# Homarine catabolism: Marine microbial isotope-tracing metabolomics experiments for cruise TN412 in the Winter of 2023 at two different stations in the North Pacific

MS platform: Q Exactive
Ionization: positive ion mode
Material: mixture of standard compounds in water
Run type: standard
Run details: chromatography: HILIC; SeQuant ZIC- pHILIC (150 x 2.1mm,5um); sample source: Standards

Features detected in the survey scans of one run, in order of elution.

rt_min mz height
5.60 392.288 3.7e4
5.60 82.053 3.2e4
5.62 114.119 1.7e5
5.62 228.122 8.2e4
5.62 451.401 6.6e4
5.62 386.029 4.3e4
5.62 428.276 4.2e4
5.62 329.280 3.5e4
5.64 103.087 1.7e5
5.64 73.065 2.9e4
5.65 114.383 5.3e4
5.65 102.034 4.4e4
5.65 213.094 4.2e4
5.65 95.019 3.8e4
5.65 210.059 3.6e4
5.65 227.162 3.4e4
5.65 239.149 3.4e4
5.67 136.087 1.7e5
5.67 151.098 1.3e5
5.67 155.093 9.5e4
5.67 128.082 9.4e4
5.67 109.076 9.1e4
5.67 148.087 7.4e4
5.67 152.082 6.9e4
5.67 82.066 6.6e4
5.67 352.198 6.5e4
5.67 172.120 4.2e4
5.70 477.106 1.5e5
5.70 113.751 7.2e4
5.70 112.062 5.9e4
5.70 152.022 4.6e4
5.70 114.156 3.8e4
5.70 112.024 3.7e4
5.73 207.124 2.0e5
5.73 158.030 1.0e5
5.73 325.154 8.5e4
5.73 343.296 5.1e4
5.73 152.047 4.8e4
5.74 122.072 1.6e5
5.74 409.105 1.6e5
5.74 407.266 5.5e4
5.74 112.051 5.4e4
5.74 198.185 4.9e4
5.74 123.938 2.7e4
5.76 75.056 1.5e5
5.76 422.100 7.6e4
5.76 96.045 3.5e4
5.77 366.212 3.6e4
5.77 106.053 3.2e4
5.79 81.045 1.4e5
5.79 60.057 2.6e4
5.80 105.045 4.4e4
5.80 139.988 4.1e4
5.80 67.042 3.9e4
5.80 86.072 3.5e4
5.80 112.076 2.5e4
5.82 392.288 3.0e4
5.82 139.087 2.7e4
5.83 112.421 5.5e4
5.83 125.091 4.3e4
5.83 108.056 3.6e4
5.83 171.138 3.4e4
5.83 99.092 3.1e4
5.85 193.002 3.4e4
5.85 213.094 3.3e4
5.86 67.055 7.8e4
5.86 492.324 4.2e4
5.86 230.140 4.1e4
5.86 153.077 2.8e4
5.88 144.066 1.2e5
5.88 141.102 4.3e4
5.88 212.033 4.1e4
5.88 163.076 3.9e4
5.88 362.093 3.4e4
5.89 107.967 3.9e4
5.89 177.075 2.8e4
5.89 432.238 2.6e4
5.89 139.123 2.6e4
5.91 112.087 1.9e5
5.91 96.081 9.8e4
5.91 112.051 6.8e4
5.91 154.097 5.4e4
5.91 157.097 5.0e4
5.91 138.103 4.5e4
5.91 167.093 4.1e4
5.91 123.056 3.6e4
5.91 156.077 3.4e4
5.91 149.082 2.9e4
5.92 112.175 5.9e4
5.92 115.095 4.1e4
5.92 80.948 3.0e4
5.94 117.102 4.2e4
5.94 137.998 3.8e4
5.94 142.123 2.9e4
5.96 400.244 1.0e5
5.96 227.212 3.1e4
5.96 82.053 3.0e4
5.96 102.034 2.9e4
5.96 89.060 2.9e4
5.96 93.045 2.8e4
5.97 228.232 3.5e4
5.97 65.027 2.9e4
5.99 234.134 4.8e4
5.99 106.066 4.5e4
5.99 262.144 3.3e4
5.99 246.243 2.9e4
6.00 211.058 1.1e5
6.00 383.400 6.2e4
6.00 189.076 5.5e4
6.00 298.097 3.8e4
6.00 94.546 2.8e4
6.00 319.055 2.7e4
6.00 302.306 2.6e4
6.02 241.155 1.6e5
6.02 112.421 5.6e4
6.02 234.185 5.4e4
6.02 210.058 4.1e4
6.02 320.010 3.3e4
6.02 252.967 2.8e4
6.03 240.142 1.2e5
6.03 312.041 9.8e4
6.03 399.109 3.1e4
6.05 177.055 4.7e4
6.05 244.264 3.4e4
6.06 325.038 5.0e4
6.06 384.359 4.2e4
6.06 329.280 4.0e4
6.06 218.212 2.8e4
6.08 313.143 5.0e4
6.08 95.050 4.8e4
6.08 314.092 2.9e4
6.09 282.030 3.0e4
6.11 193.134 7.4e4
6.11 366.212 3.8e4
6.11 241.059 3.3e4
6.12 107.050 3.0e4
6.12 128.071 2.7e4
6.12 332.186 2.6e4
6.17 324.077 5.3e4
6.17 340.349 3.8e4
6.17 310.310 2.9e4
6.18 195.996 7.3e4
6.18 112.050 4.1e4
6.18 365.207 4.1e4
6.18 355.934 3.1e4
6.18 208.170 2.7e4
6.20 220.133 7.9e4
6.20 338.056 5.0e4
6.20 168.946 3.5e4
6.20 106.053 3.4e4
6.20 334.311 2.6e4
6.21 297.049 7.0e4
6.21 300.201 3.0e4
6.21 91.042 2.9e4
6.23 62.982 1.9e5
6.24 319.055 3.4e4
6.26 97.065 2.7e4
6.28 266.124 6.9e4
6.28 153.139 4.5e4
6.28 73.066 3.0e4
6.28 160.097 2.5e4
6.29 259.148 3.3e4
6.29 199.181 3.1e4
6.31 112.421 4.1e4
6.32 335.158 5.3e4
6.32 170.129 2.6e4
6.34 405.200 7.8e4
6.34 171.065 7.1e4
6.34 131.070 5.3e4
6.34 112.051 4.4e4
6.34 241.004 3.2e4
6.34 170.079 2.6e4
6.35 112.200 3.7e4
6.35 380.192 2.9e4
6.35 252.967 2.8e4
6.37 98.985 3.7e4
6.37 368.114 3.0e4
6.37 109.102 2.8e4
6.38 206.102 1.5e5
6.38 335.978 6.2e4
6.38 163.098 3.6e4
6.38 421.166 3.4e4
6.38 96.056 3.0e4
6.40 310.062 4.7e4
6.40 112.050 4.3e4
6.40 152.082 3.8e4
6.40 199.169 3.2e4
6.40 139.123 2.7e4
6.41 244.191 2.9e4
6.44 193.002 4.0e4
6.44 357.116 3.9e4
6.44 234.097 3.8e4
6.44 111.807 3.0e4
6.44 338.181 2.8e4
6.44 122.007 2.6e4
6.46 94.546 3.2e4
6.46 91.042 2.7e4
6.49 385.102 6.9e4
6.49 105.045 4.5e4
6.49 178.986 2.9e4
6.49 112.076 2.8e4
6.50 85.077 2.1e5
6.50 256.264 1.5e5
6.50 352.160 3.3e4
6.50 392.288 2.8e4
6.50 332.186 2.6e4
6.50 244.264 2.5e4
6.52 121.072 1.3e5
6.52 311.020 8.8e4
6.52 69.045 4.4e4
6.52 138.103 3.0e4
6.53 102.067 1.4e5
6.53 137.065 9.9e4
6.53 398.374 8.4e4
6.53 239.149 4.0e4
6.53 119.082 3.8e4
6.55 112.421 5.7e4
6.55 62.037 4.8e4
6.56 298.097 4.8e4
6.58 165.062 3.7e4
6.58 108.081 3.7e4
6.58 122.097 3.6e4
6.59 316.189 1.3e5
6.59 164.093 2.6e4
6.63 89.072 9.9e4
6.63 128.082 9.6e4
6.63 137.082 8.4e4
6.63 112.051 5.2e4
6.63 99.092 4.3e4
6.63 139.098 4.3e4
6.63 115.087 4.0e4
6.63 125.090 3.2e4
6.63 215.088 2.9e4
6.63 131.082 2.5e4
6.64 139.018 7.3e4
6.64 248.170 6.3e4
6.64 231.981 3.4e4
6.64 66.035 2.8e4
6.66 226.180 3.9e4
6.67 139.988 4.4e4
6.67 60.057 3.0e4
6.67 257.150 2.7e4
6.69 320.010 5.2e4
6.69 91.051 4.7e4
6.69 105.045 4.1e4
6.69 142.123 2.9e4
6.70 88.051 4.2e4
6.70 171.138 2.9e4
6.72 221.147 4.8e4
6.72 82.538 4.2e4
6.72 217.304 4.1e4
6.73 159.065 1.0e5
6.73 241.003 4.0e4
6.73 93.045 3.3e4
6.73 109.102 2.7e4
6.75 112.051 4.8e4
6.75 325.038 3.5e4
6.75 384.359 3.3e4
6.75 89.080 3.2e4
6.76 298.028 5.7e4
6.76 112.175 5.1e4
6.76 158.154 3.4e4
6.76 60.057 3.1e4
6.76 217.089 2.8e4
6.76 141.102 2.6e4
6.78 174.014 3.2e4
6.80 218.978 4.1e4
6.80 180.102 2.6e4
6.81 315.301 5.6e4
6.81 324.077 4.9e4
6.81 102.128 2.5e4
6.83 329.280 4.8e4
6.84 103.087 1.8e5
6.84 67.042 4.1e4
6.84 136.994 3.4e4
6.84 139.098 3.0e4
6.86 75.056 1.6e5
6.86 131.082 4.4e4
6.86 111.067 3.9e4
6.89 142.086 7.3e4
6.89 226.211 3.1e4
6.89 170.129 3.0e4
6.90 256.166 6.7e4
6.90 114.128 3.9e4
6.90 112.421 3.5e4
6.90 186.222 2.7e4
6.92 261.121 1.7e5
6.92 118.123 4.1e4
6.92 366.212 3.6e4
6.92 257.151 2.9e4
6.92 157.170 2.8e4
6.93 228.123 3.9e4
6.93 392.288 3.3e4
6.93 170.118 2.9e4
6.93 342.203 2.8e4
6.93 160.097 2.7e4
6.93 445.165 2.5e4
6.95 225.207 1.5e5
6.95 184.108 3.9e4
6.95 108.081 2.5e4
6.97 360.324 2.6e4
7.00 131.070 2.6e4
7.01 142.123 2.9e4
7.01 122.097 2.6e4
7.03 105.045 3.4e4
7.03 112.051 3.4e4
7.03 188.092 3.2e4
7.03 141.077 2.9e4
7.03 115.076 2.6e4
7.05 158.081 5.9e4
7.06 343.136 5.9e4
7.08 112.062 4.2e4
7.08 319.055 2.8e4
7.09 97.040 4.6e4
7.09 115.087 4.3e4
7.09 228.232 2.9e4
7.11 136.087 9.5e4
7.11 179.093 6.4e4
7.11 148.087 4.2e4
7.11 155.093 4.1e4
7.11 239.150 3.3e4
7.11 160.097 3.1e4
7.11 234.134 3.0e4
7.11 134.071 2.7e4
7.11 161.082 2.7e4
7.11 69.045 2.7e4
7.11 126.103 2.5e4
7.12 85.048 1.4e5
7.12 213.087 1.1e5
7.12 207.018 3.3e4
7.12 120.066 3.1e4
7.14 105.045 3.7e4
7.14 96.045 3.1e4
7.15 352.036 3.9e4
7.15 112.076 3.8e4
7.15 506.040 2.6e4
7.17 156.991 3.0e4
7.17 216.096 2.9e4
7.18 105.074 1.2e5
7.18 166.050 2.8e4
7.18 91.042 2.6e4
7.20 182.013 8.1e4
7.20 146.081 7.8e4
7.20 223.039 5.5e4
7.20 98.061 4.2e4
7.20 164.093 3.9e4
7.20 153.077 3.5e4
7.20 60.057 3.2e4
7.20 193.002 2.9e4
7.20 138.103 2.8e4
7.20 150.027 2.7e4
7.22 130.086 8.2e4
7.22 112.051 3.8e4
7.23 148.061 2.2e5
7.23 129.066 7.5e4
7.23 231.981 3.1e4
7.23 217.089 3.1e4
7.23 445.165 3.1e4
7.25 193.095 1.3e5
7.25 191.111 4.8e4
7.25 399.109 3.9e4
7.25 106.051 2.8e4
7.25 93.045 2.8e4
7.26 271.017 1.3e5
7.26 173.011 1.2e5
7.26 213.094 5.1e4
7.26 175.009 4.4e4
7.26 373.036 4.1e4
7.26 115.095 3.3e4
7.26 165.014 3.3e4
7.28 144.077 4.0e4
7.28 292.999 2.6e4
7.29 343.100 6.3e4
7.29 242.223 4.4e4
7.29 172.097 4.0e4
7.31 250.051 8.2e4
7.31 114.055 6.7e4
7.31 139.050 4.0e4
7.31 82.053 2.6e4
7.32 136.087 1.7e5
7.32 154.098 1.5e5
7.32 151.098 1.5e5
7.32 141.066 1.4e5
7.32 111.056 1.2e5
7.32 149.082 1.2e5
7.32 126.066 1.2e5
7.32 179.093 1.1e5
7.32 166.098 1.1e5
7.32 206.028 1.1e5
7.32 143.082 1.0e5
7.32 232.120 9.6e4
7.32 152.082 9.5e4
7.32 139.098 9.3e4
7.32 123.067 9.3e4
7.32 123.056 9.0e4
7.32 290.049 8.6e4
7.32 170.093 8.4e4
7.32 157.097 8.2e4
7.32 156.077 8.2e4
7.32 124.044 8.1e4
